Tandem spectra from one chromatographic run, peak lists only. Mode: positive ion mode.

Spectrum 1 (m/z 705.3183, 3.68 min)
      peak_mz    Height [%]
      285.171             6
      287.147             4
      363.147            10
      567.288             5
      583.276            18
      584.277             4
      641.319            35
      642.322            10
      690.301             4
      705.315           100

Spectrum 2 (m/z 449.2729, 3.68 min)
      peak_mz    Height [%]
      136.075             5
      143.087             4
      145.106             4
      171.117             4
      225.138             4
      251.121             4
      367.161             5
      447.210             4
      447.257             9
      449.271           100

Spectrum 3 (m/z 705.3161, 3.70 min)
      peak_mz    Height [%]
      285.164             6
      363.147             7
      421.183             8
      583.274            23
      584.280             6
      641.321            37
      642.315            11
      643.325             5
      690.295             6
      705.317           100

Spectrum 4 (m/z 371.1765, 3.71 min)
      peak_mz    Height [%]
      129.070             9
      156.128             9
      157.011            12
      195.140            10
      199.021            10
      237.156           100
      242.025            42
      267.167            10
      335.148            10
      371.178            45

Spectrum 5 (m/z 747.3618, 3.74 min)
      peak_mz    Height [%]
      285.168             7
      405.191             6
      619.372             4
      625.321            12
      626.325             4
      683.362            25
      684.371             8
      732.331             5
      745.408             8
      747.365           100

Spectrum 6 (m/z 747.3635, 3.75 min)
      peak_mz    Height [%]
      227.127             6
      285.169            10
      405.189             9
      463.236             6
      619.370            10
      625.316            16
      683.365            32
      684.368            12
      745.400            14
      747.364           100

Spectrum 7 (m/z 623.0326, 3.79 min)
      peak_mz    Height [%]
      393.970            20
      413.975            14
      415.971            15
      455.988            19
      475.991            22
      477.988            39
      540.006           100
      541.010            13
      558.017            36
      623.031            97

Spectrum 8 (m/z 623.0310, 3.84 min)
      peak_mz    Height [%]
      393.971            21
      413.977            13
      415.972            16
      455.988            19
      475.993            24
      477.990            38
      540.005            98
      541.007            13
      558.018            34
      623.032           100

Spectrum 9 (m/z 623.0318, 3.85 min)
      peak_mz    Height [%]
      331.954            13
      393.971            23
      413.976            18
      415.973            14
      455.987            22
      475.994            24
      477.989            41
      540.006           100
      558.018            34
      623.033           100

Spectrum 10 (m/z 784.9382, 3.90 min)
      peak_mz    Height [%]
      126.023            10
      462.265            38
      463.271            11
      480.275           100
      481.281            31
      482.280             9
      498.286            17
      520.269            10
      538.280            40
      539.283            13

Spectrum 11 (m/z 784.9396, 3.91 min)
      peak_mz    Height [%]
      126.021            11
      462.266            36
      463.267            11
      480.275           100
      481.279            31
      482.275            10
      498.284            17
      520.269             9
      538.281            37
      539.284            13

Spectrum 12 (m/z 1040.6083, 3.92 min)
      peak_mz    Height [%]
      462.268            22
      480.277           100
      481.280            34
      482.282            10
      496.270             9
      498.288            28
      516.297            15
      538.280            38
      539.283            10
     1031.599            15

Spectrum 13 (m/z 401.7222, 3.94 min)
      peak_mz    Height [%]
      102.090            27
      107.015            18
      135.082            24
      173.092            25
      181.054            24
      209.129            18
      247.123            40
      340.221            69
      386.232           100
      387.235            42

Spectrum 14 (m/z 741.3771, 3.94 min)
      peak_mz    Height [%]
      121.032           100
      127.075            19
      137.025            45
      139.042            23
      141.091            26
      179.073            27
      197.087            28
      209.084            20
      267.130            18
      741.366            17

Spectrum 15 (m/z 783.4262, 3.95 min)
      peak_mz    Height [%]
      121.031            15
      462.266            35
      463.272            14
      478.256            22
      480.275           100
      481.276            30
      496.274            17
      498.287            21
      538.279            38
      783.421            18

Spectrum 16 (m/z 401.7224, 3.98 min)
      peak_mz    Height [%]
      102.091            18
      135.083            14
      247.128            21
      340.223            78
      341.222            24
      356.221            17
      370.245            19
      372.205            15
      386.231           100
      387.234            26

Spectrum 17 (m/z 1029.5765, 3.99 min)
      peak_mz    Height [%]
      460.248            33
      462.266            46
      478.260           100
      479.264            29
      480.277           100
      481.276            26
      496.271           100
      497.275            27
      498.282            20
      514.283            53

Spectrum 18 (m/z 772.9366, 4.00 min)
      peak_mz    Height [%]
      460.248            28
      462.267            38
      478.262            69
      479.265            22
      480.278           100
      481.275            28
      496.269            77
      497.275            24
      498.278            23
      514.280            36

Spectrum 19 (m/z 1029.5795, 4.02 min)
      peak_mz    Height [%]
      462.266            52
      463.266            14
      478.261            40
      479.263            14
      480.276           100
      481.278            23
      496.271            57
      497.279            17
      498.283            18
      514.280            29

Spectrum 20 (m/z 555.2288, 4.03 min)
      peak_mz    Height [%]
      135.079            81
      209.117           100
      210.121            35
      223.091            56
      253.074            65
      518.225            47
      536.238            97
      537.259            37
      552.239            33
      553.303            46

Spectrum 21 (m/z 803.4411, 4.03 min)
      peak_mz    Height [%]
      121.030             8
      126.022            10
      231.156             9
      270.166            11
      462.265            14
      480.273            11
      505.297            14
      520.277            11
      801.424            15
      803.444           100

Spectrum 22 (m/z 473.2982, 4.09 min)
      peak_mz    Height [%]
      121.105             3
      133.094             2
      135.078             4
      143.070             2
      143.084             2
      159.025             2
      199.151             8
      217.159             7
      235.167            11
      473.302           100

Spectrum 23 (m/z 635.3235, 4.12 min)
      peak_mz    Height [%]
      127.075            14
      141.092             5
      157.013            10
      163.001             9
      181.016             5
      181.985             5
      199.023           100
      329.159            83
      330.161            11
      633.293             5

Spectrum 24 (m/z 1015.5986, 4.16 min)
      peak_mz    Height [%]
      337.252            14
      462.266           100
      463.269            29
      464.274            16
      480.276            39
      481.279            12
      482.284             4
      498.287            23
      499.291             6
      516.296             7

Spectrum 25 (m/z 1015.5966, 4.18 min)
      peak_mz    Height [%]
      337.252            17
      338.254             4
      462.266           100
      463.269            29
      464.272            15
      480.277            38
      481.282            11
      498.288            19
      499.292             6
      516.298             6

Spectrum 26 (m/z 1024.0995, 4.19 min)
      peak_mz    Height [%]
      462.267           100
      463.271            33
      464.262            13
      480.277            93
      481.282            31
      498.288           100
      499.291            32
      516.297            63
      517.300            19
     1015.596             9

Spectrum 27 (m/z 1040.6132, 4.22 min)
      peak_mz    Height [%]
      462.265            77
      480.278            76
      481.282            24
      498.288           100
      499.292            27
      516.298            77
      538.281            74
      539.286            24
     1031.595            80
     1032.602            45

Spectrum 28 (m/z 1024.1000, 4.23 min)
      peak_mz    Height [%]
      462.264            97
      463.271            31
      480.278           100
      481.279            32
      498.287            94
      499.290            30
      500.295            13
      516.298            67
      517.299            19
      538.278            14

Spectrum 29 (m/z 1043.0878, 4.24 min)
      peak_mz    Height [%]
      462.266            89
      463.269            20
      480.278            86
      498.289           100
      499.291            29
      516.299            64
      538.282            71
      539.285            22
     1031.596            55
     1032.595            32

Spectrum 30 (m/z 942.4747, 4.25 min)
      peak_mz    Height [%]
      319.241             5
      337.252            19
      338.255             6
      462.266           100
      463.272            31
      464.271            10
      480.276            29
      481.280             9
      498.283            13
      499.296             4

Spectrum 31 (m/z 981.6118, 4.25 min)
      peak_mz    Height [%]
      337.253            23
      338.254             6
      462.266           100
      463.271            33
      464.268             9
      480.278            36
      481.281            10
      498.287            18
      499.293             5
      516.299             7

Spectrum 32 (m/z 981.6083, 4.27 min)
      peak_mz    Height [%]
      337.252            18
      338.259             8
      462.265           100
      463.269            32
      464.270            10
      480.278            35
      481.278            10
      498.285            16
      499.295             5
      516.295             5

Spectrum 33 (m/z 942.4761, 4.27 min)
      peak_mz    Height [%]
      337.253            20
      338.256             6
      462.266           100
      463.270            30
      464.270             9
      480.278            33
      481.282             6
      498.289            14
      516.295             5
      538.275             5

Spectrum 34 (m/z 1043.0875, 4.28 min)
      peak_mz    Height [%]
      462.269            86
      463.269            25
      480.275            71
      481.281            23
      498.288           100
      499.289            26
      516.300            65
      538.280            63
     1031.596            52
     1032.597            31

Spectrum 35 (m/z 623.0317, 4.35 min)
      peak_mz    Height [%]
      393.969            18
      413.976            13
      415.971            12
      455.988            20
      475.993            22
      477.990            34
      540.006            92
      541.007            11
      558.016            32
      623.034           100

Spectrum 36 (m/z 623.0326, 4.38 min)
      peak_mz    Height [%]
      393.972            23
      413.973            14
      415.972            15
      455.987            18
      475.987            22
      477.989            47
      540.006            98
      541.002            11
      558.014            33
      623.033           100

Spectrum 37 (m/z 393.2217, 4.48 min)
      peak_mz    Height [%]
      111.116            14
      145.100            10
      167.095            10
      178.124            10
      228.205            16
      235.164            17
      288.199            13
      375.224            15
      391.215            14
      393.225           100

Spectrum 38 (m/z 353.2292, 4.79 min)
      peak_mz    Height [%]
      121.059            18
      133.064            18
      145.100            15
      147.113            17
      161.098            16
      165.094            17
      175.112            24
      203.143            15
      215.174            25
      353.226           100

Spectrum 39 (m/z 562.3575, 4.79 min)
      peak_mz    Height [%]
      121.066            31
      133.085            32
      143.106            28
      161.096            63
      187.111            23
      227.142            49
      245.154           100
      289.180            62
      333.204            28
      527.313            27

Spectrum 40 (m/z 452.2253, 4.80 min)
      peak_mz    Height [%]
      105.069             9
      135.116            13
      139.131            10
      145.101            10
      159.120            11
      161.137             9
      277.195            11
      434.219           100
      435.224            24
      452.228            86

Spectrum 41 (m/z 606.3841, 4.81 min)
      peak_mz    Height [%]
      133.085            25
      143.107            24
      161.097            49
      227.142            42
      245.155           100
      246.157            17
      289.176            76
      290.179            25
      353.227            16
      571.344            36

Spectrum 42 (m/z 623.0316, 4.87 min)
      peak_mz    Height [%]
      331.954            14
      393.970            24
      413.975            15
      415.970            13
      455.986            21
      475.993            26
      477.990            38
      540.006            96
      558.015            37
      623.032           100

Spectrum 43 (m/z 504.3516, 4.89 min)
      peak_mz    Height [%]
      111.117            32
      121.064           100
      133.064            39
      133.086            31
      161.098            26
      165.091            60
      175.112            77
      231.175            55
      275.198            32
      359.206            26

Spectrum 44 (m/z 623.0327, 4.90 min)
      peak_mz    Height [%]
      331.953            12
      393.971            24
      413.976            17
      415.972            17
      455.986            22
      475.995            22
      477.988            31
      540.005           100
      558.017            31
      623.032            96

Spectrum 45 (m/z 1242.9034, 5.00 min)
      peak_mz    Height [%]
      355.261            35
      373.199            11
      373.272            87
      374.270            20
      426.319           100
      427.316            36
      431.275            21
      489.232            29
      817.584            43
      818.591            21

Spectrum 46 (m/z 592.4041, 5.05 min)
      peak_mz    Height [%]
      121.065            22
      133.066            50
      133.085            59
      147.081            47
      175.111            56
      177.109            28
      231.175           100
      275.198            66
      293.211            17
      557.378            15

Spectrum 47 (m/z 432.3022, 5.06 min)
      peak_mz    Height [%]
      133.100            87
      135.116            87
      143.087            79
      145.104            84
      147.116            85
      195.103            85
      199.152            81
      243.214           100
      253.194            94
      271.204            79

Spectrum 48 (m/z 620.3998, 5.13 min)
      peak_mz    Height [%]
      331.954            17
      393.969            27
      413.973            17
      415.969            20
      455.992            22
      475.993            23
      477.990            45
      540.004           100
      541.010            13
      558.015            33

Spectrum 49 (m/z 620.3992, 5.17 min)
      peak_mz    Height [%]
      331.953            12
      393.967            15
      413.977            11
      415.973            18
      455.985            18
      475.997            20
      477.988            29
      540.006           100
      541.010            14
      558.017            35

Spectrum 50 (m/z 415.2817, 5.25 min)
      peak_mz    Height [%]
      119.083            13
      135.115            13
      147.118            17
      161.136            17
      173.129            12
      175.146            12
      201.167            20
      357.270            29
      397.262            14
      415.277           100

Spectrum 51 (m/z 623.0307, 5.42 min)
      peak_mz    Height [%]
      331.957            13
      393.971            20
      413.975            12
      415.975            13
      455.986            20
      475.995            17
      477.990            39
      540.007            90
      558.017            30
      623.031           100

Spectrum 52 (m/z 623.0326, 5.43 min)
      peak_mz    Height [%]
      331.954            15
      393.971            21
      413.974            16
      415.969            17
      455.986            25
      475.996            26
      477.990            42
      540.005           100
      558.015            34
      623.030            95

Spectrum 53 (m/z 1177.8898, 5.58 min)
      peak_mz    Height [%]
      339.265             4
      357.277           100
      358.281            26
      359.283             3
      375.287            13
      376.291             4

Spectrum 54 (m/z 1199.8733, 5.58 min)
      peak_mz    Height [%]
      357.277             4
      415.280           100
      416.284            26
      417.289             4
      433.293            23
      434.294             6
      807.575             4
      808.579             5

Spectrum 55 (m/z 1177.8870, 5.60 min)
      peak_mz    Height [%]
      184.074            10
      339.269             3
      357.277           100
      358.281            28
      359.285             4
      375.286            10
      376.293             2
      782.566             2
      783.575             2
      786.604             3

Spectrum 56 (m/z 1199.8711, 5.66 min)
      peak_mz    Height [%]
      184.071            15
      413.266            22
      415.279           100
      416.288            26
      433.296            27
      749.498             8
      807.585            17
      808.586            30
      809.578            20
      810.606             8

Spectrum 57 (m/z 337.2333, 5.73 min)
      peak_mz    Height [%]
       95.087             8
      105.038             6
      107.088             8
      131.086            15
      145.091             7
      195.095            18
      209.115            27
      219.109             7
      335.217            16
      337.233           100

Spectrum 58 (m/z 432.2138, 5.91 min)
      peak_mz    Height [%]
      107.090             6
      131.084            11
      173.135             8
      213.165            10
      283.239             6
      353.169             7
      377.120             6
      377.158            16
      415.263             6
      432.213           100

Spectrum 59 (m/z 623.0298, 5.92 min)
      peak_mz    Height [%]
      393.969            23
      413.976            12
      415.972            11
      455.983            23
      475.993            28
      477.988            45
      540.004           100
      541.009            13
      558.014            35
      623.033            84

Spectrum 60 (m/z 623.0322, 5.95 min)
      peak_mz    Height [%]
      331.953            12
      393.969            25
      413.976            13
      415.974            12
      455.990            18
      475.991            19
      477.990            36
      540.006           100
      558.015            30
      623.032            78

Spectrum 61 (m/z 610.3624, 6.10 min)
      peak_mz    Height [%]
      133.087            24
      177.109            13
      184.067            14
      221.136            15
      233.192            37
      277.207            23
      407.189            13
      451.216            14
      607.335            12
      610.359           100

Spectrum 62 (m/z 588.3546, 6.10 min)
      peak_mz    Height [%]
      121.063            14
      133.084            14
      147.085             8
      221.139             8
      233.191            20
      277.216            27
      319.205             8
      407.191             9
      451.229             9
      588.347           100

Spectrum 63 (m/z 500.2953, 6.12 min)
      peak_mz    Height [%]
      133.084            11
      147.083             8
      165.092            14
      177.115            15
      233.185            17
      277.215            11
      407.202            14
      451.225            12
      495.242             6
      500.295           100

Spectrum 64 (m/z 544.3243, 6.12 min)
      peak_mz    Height [%]
      121.065            19
      133.088            22
      233.188            20
      234.196             7
      277.216            19
      363.164             7
      407.205            13
      451.229            14
      495.261            12
      544.325           100

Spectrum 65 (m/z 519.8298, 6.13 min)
      peak_mz    Height [%]
      121.064            69
      133.087            54
      165.090            46
      184.072           100
      233.190            99
      277.207            57
      407.204            53
      451.221            77
      495.251            45
      518.276            70

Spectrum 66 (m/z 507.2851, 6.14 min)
      peak_mz    Height [%]
      103.038             5
      121.064             4
      133.086             4
      147.080             3
      233.190             7
      277.218             4
      407.199             6
      451.217             3
      495.251             3
      507.284           100

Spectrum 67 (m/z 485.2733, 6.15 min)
      peak_mz    Height [%]
      103.040            10
      121.063             8
      133.084             4
      147.084             3
      233.192             7
      277.218             4
      363.174             4
      407.205             5
      451.231             5
      485.271           100

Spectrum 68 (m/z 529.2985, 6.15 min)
      peak_mz    Height [%]
      103.039            12
      121.065             9
      195.095             4
      233.190            14
      277.214            11
      297.153             4
      407.205             8
      451.224             7
      495.255             6
      529.300           100

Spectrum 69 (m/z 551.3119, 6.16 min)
      peak_mz    Height [%]
      103.039            16
      121.065             6
      184.075             6
      233.193            13
      277.214             6
      339.221             6
      357.224             6
      451.230             7
      478.345             6
      551.314           100

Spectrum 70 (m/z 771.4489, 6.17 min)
      peak_mz    Height [%]
      184.072             5
      277.215             1
      713.447             1
      714.456             1
      771.449           100

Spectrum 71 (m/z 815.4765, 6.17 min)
      peak_mz    Height [%]
      184.073            66
      185.076             6
      186.076             2
      812.593             1
      813.617             2
      815.477           100

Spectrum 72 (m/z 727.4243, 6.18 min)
      peak_mz    Height [%]
      103.041             1
      184.073             2
      669.418             2
      670.421             1
      727.423           100

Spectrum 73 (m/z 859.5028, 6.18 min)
      peak_mz    Height [%]
      146.962             1
      146.983             1
      147.066             1
      184.073             3
      277.213             1
      278.221             1
      675.513             1
      793.426             2
      856.553             1
      859.506           100

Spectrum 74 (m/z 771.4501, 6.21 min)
      peak_mz    Height [%]
      184.073            42
      185.077             2
      209.116             2
      233.185             1
      277.218             2
      321.247             3
      421.234             1
      629.552             3
      713.446             2
      771.452           100

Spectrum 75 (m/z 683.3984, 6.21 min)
      peak_mz    Height [%]
      146.984             1
      184.074            12
      254.204             1
      337.207             2
      343.222             2
      622.037             2
      625.352             2
      625.399             3
      681.435             1
      683.399           100

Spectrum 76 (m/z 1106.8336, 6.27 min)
      peak_mz    Height [%]
      146.982            14
      625.510            12
      626.517             8
      749.511            21
      750.511            10
      751.525            10
      808.583           100
      809.587            47
      810.603            31
      811.595            11

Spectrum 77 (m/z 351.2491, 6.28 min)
      peak_mz    Height [%]
      109.094             6
      222.119             6
      282.196             5
      328.107             6
      349.238            12
      351.248           100

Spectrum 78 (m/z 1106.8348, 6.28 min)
      peak_mz    Height [%]
      146.984            20
      625.517            14
      749.510            27
      750.511            14
      751.530            10
      782.581            12
      808.586           100
      809.589            54
      810.595            40
      811.601            14

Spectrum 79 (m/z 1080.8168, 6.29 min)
      peak_mz    Height [%]
      146.980            20
      184.075             9
      599.497            17
      600.496             5
      723.493            34
      724.496            11
      780.550             9
      782.570           100
      783.566            45
      784.562            10

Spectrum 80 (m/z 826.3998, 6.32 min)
      peak_mz    Height [%]
      162.955             3
      184.073            83
      185.081             8
      220.032             4
      351.237             3
      455.377             3
      765.486             3
      806.442             3
      808.602             3
      826.394           100

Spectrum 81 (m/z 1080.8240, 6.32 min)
      peak_mz    Height [%]
      146.983            23
      184.077            21
      578.502            10
      599.503            14
      600.505            12
      723.486            30
      724.496            16
      782.456            12
      782.569           100
      783.571            42

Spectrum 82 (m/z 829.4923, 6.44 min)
      peak_mz    Height [%]
      146.976             2
      184.073             8
      248.206             1
      291.224             1
      649.508             2
      763.438             2
      764.412             1
      771.493             2
      773.514             1
      829.490           100

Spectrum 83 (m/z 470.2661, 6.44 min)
      peak_mz    Height [%]
      103.040            41
      121.065            33
      165.098            15
      185.082            17
      231.046            15
      353.192            18
      407.212            18
      425.337            18
      451.221            22
      470.271           100

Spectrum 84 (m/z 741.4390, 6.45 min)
      peak_mz    Height [%]
      184.076             3
      247.205             1
      603.518             1
      683.434             2
      684.449             1
      741.438           100

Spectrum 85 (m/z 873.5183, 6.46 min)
      peak_mz    Height [%]
      146.971             2
      184.073             8
      625.524             2
      749.503             2
      807.438             5
      808.413             1
      808.470             3
      808.580             4
      869.524             1
      873.518           100

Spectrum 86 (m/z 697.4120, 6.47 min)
      peak_mz    Height [%]
      184.070             2
      611.294             1
      639.412             3
      640.415             1
      697.412           100

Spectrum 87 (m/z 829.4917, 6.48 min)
      peak_mz    Height [%]
      146.980             4
      184.076            13
      185.077             2
      649.520             4
      651.534             1
      763.425             4
      764.428             3
      773.512             4
      775.519             2
      829.491           100

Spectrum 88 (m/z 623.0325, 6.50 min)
      peak_mz    Height [%]
      393.970            20
      413.973            14
      415.966            14
      455.989            24
      475.991            19
      477.987            37
      540.004           100
      541.011            13
      558.012            27
      623.031            79

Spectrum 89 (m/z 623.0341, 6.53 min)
      peak_mz    Height [%]
      393.971            23
      413.977            17
      415.972            19
      455.985            24
      475.993            18
      477.988            35
      540.005           100
      540.996            12
      558.018            31
      623.028            95

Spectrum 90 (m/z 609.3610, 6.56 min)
      peak_mz    Height [%]
      105.067             4
      139.016             6
      139.084             4
      184.075            28
      297.227             5
      299.263             4
      523.236             4
      551.354            14
      607.386             5
      609.364           100

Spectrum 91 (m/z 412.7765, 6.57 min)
      peak_mz    Height [%]
      159.114             8
      163.019            11
      187.142             9
      189.167             8
      319.205            12
      337.204           100
      338.209            26
      339.209            20
      355.223            16
      359.251             8

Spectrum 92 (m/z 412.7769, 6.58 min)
      peak_mz    Height [%]
      163.016             9
      181.021            11
      319.192            20
      337.202           100
      338.214            15
      339.170            11
      339.217            22
      341.236             9
      357.213            13
      359.239             9

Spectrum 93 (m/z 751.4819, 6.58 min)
      peak_mz    Height [%]
      131.083             3
      144.064             2
      173.116             3
      184.015             2
      184.073           100
      185.054             3
      185.078            10
      449.319             3
      693.480             4
      751.485            93

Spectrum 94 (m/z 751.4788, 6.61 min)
      peak_mz    Height [%]
      146.983             4
      184.024             3
      184.074            82
      185.077            11
      361.264             5
      613.561             3
      614.561             3
      693.456             3
      749.589             4
      751.485           100

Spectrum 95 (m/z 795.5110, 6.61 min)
      peak_mz    Height [%]
      146.981            26
      164.994             5
      184.074           100
      185.078            12
      186.082             3
      599.513             4
      603.536             3
      625.525             6
      786.596             3
      795.505            23

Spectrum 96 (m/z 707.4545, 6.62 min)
      peak_mz    Height [%]
      140.065             2
      184.072            37
      185.079             4
      339.273             3
      357.948             2
      543.352             2
      572.465             2
      649.384             2
      649.443             3
      707.460           100

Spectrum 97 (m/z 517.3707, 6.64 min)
      peak_mz    Height [%]
      147.119             5
      159.118             4
      174.135             4
      184.077            14
      297.242             5
      337.252            11
      339.224             4
      427.122             4
      515.339             5
      517.371           100

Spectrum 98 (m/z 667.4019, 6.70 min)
      peak_mz    Height [%]
      184.072            82
      195.007             8
      287.171             6
      304.023             9
      307.033             6
      339.288             6
      664.343            20
      665.324             8
      665.368             7
      667.400           100

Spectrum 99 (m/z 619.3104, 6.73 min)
      peak_mz    Height [%]
      331.955             9
      393.967            18
      413.981            15
      415.974            14
      455.987            16
      475.994            21
      477.990            33
      540.007           100
      558.015            30
      619.311            45

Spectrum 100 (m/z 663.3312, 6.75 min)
      peak_mz    Height [%]
      104.107             1
      149.136             1
      184.040             3
      184.074            14
      261.218             1
      339.280             2
      543.392             3
      544.398             3
      563.407             1
      663.334           100

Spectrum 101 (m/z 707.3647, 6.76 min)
      peak_mz    Height [%]
      133.088             1
      184.072             9
      185.079             1
      313.283             1
      587.349             1
      587.404             2
      588.400             1
      606.431             1
      607.397             1
      707.362           100

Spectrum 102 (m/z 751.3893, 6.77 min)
      peak_mz    Height [%]
      184.073            19
      185.074             1
      213.212             1
      361.260             1
      631.433             2
      649.457             1
      650.445             2
      651.455             1
      652.455             1
      751.389           100

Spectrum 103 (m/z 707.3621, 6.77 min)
      peak_mz    Height [%]
      177.107             1
      184.074            11
      185.073             1
      339.217             1
      587.402             3
      588.401             1
      589.434             1
      605.405             1
      606.427             1
      707.362           100

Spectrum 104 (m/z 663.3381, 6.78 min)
      peak_mz    Height [%]
      124.999             4
      184.071            37
      185.078             5
      209.069             3
      221.074             3
      283.266             4
      543.343             4
      543.376             7
      545.395             4
      663.334           100

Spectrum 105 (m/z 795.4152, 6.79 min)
      peak_mz    Height [%]
      146.982             7
      184.074            28
      185.077             2
      625.520             2
      694.477             2
      695.484             2
      723.496             1
      749.503             1
      782.570             2
      795.415           100

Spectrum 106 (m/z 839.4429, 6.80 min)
      peak_mz    Height [%]
      146.982             3
      184.074            49
      185.075             3
      651.539             1
      652.543             2
      738.510             4
      739.504             2
      782.571             2
      837.615             1
      839.443           100

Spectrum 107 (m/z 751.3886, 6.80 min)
      peak_mz    Height [%]
      133.084             1
      169.200             1
      177.108             1
      184.074            37
      185.074             3
      613.562             1
      631.430             2
      632.457             1
      650.445             2
      751.388           100

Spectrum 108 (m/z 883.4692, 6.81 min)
      peak_mz    Height [%]
      184.073             2
      751.378             1
      763.539             1
      781.533             2
      782.411             1
      782.456             1
      782.536             3
      783.536             2
      784.523             1
      883.468           100

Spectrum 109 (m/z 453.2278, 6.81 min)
      peak_mz    Height [%]
      133.084            32
      135.005            30
      140.079            32
      163.075            36
      176.132            41
      184.077            30
      402.251           100
      402.773            33

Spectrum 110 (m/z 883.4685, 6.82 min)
      peak_mz    Height [%]
      117.090             1
      133.085             1
      146.983             1
      184.072             2
      763.527             1
      781.521             2
      782.529             4
      783.439             1
      783.533             2
      883.470           100

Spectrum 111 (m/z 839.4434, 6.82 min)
      peak_mz    Height [%]
      146.979             4
      184.073            83
      185.077             6
      653.530             2
      738.512             3
      836.620             2
      839.443           100

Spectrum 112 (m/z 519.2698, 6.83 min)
      peak_mz    Height [%]
      184.072            10
      221.141             3
      333.187             4
      468.294            44
      468.798            21
      469.298            14
      478.318             4
      480.252             3
      517.377             3
      519.269           100

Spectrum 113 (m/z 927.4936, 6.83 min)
      peak_mz    Height [%]
      146.979             2
      184.046             2
      184.072             4
      625.515             1
      723.511             1
      808.579             1
      825.555             2
      826.571             6
      827.568             3
      927.495           100

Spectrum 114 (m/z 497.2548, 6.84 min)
      peak_mz    Height [%]
      133.085            11
      142.947             8
      184.075            16
      198.146             6
      375.181             7
      446.278            34
      446.795            18
      447.286            13
      494.749             9
      497.255           100

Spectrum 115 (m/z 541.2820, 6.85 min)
      peak_mz    Height [%]
      148.004             4
      184.072            10
      337.206             3
      475.236             3
      490.245             4
      490.309            32
      490.751             5
      490.807            21
      491.320            12
      541.281           100

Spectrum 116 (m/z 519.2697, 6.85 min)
      peak_mz    Height [%]
      133.089             6
      164.999             6
      184.075            20
      462.275             7
      468.297            33
      468.803            17
      469.271             6
      469.313             9
      482.311             7
      519.267           100

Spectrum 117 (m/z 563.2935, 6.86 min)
      peak_mz    Height [%]
      184.074            15
      188.094             7
      333.182             6
      339.196             5
      512.250             7
      512.287            13
      512.328            22
      512.815            19
      513.322            10
      563.294           100

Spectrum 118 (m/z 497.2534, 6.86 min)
      peak_mz    Height [%]
      123.119            31
      184.073           100
      199.149            30
      440.292            26
      446.232            26
      446.285           100
      447.235            26
      447.294            36
      495.323            38
      495.414            28

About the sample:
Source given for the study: animalia
Acquired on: maXis
Preparation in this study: Bile extracts, positive mode LC-MS/MS on a Bruker maXis instrument.
Method: positive mode LC-MS/MS, maXis
Material: bile
Study: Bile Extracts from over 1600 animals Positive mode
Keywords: Bile Acids, Animals, Bile Salts
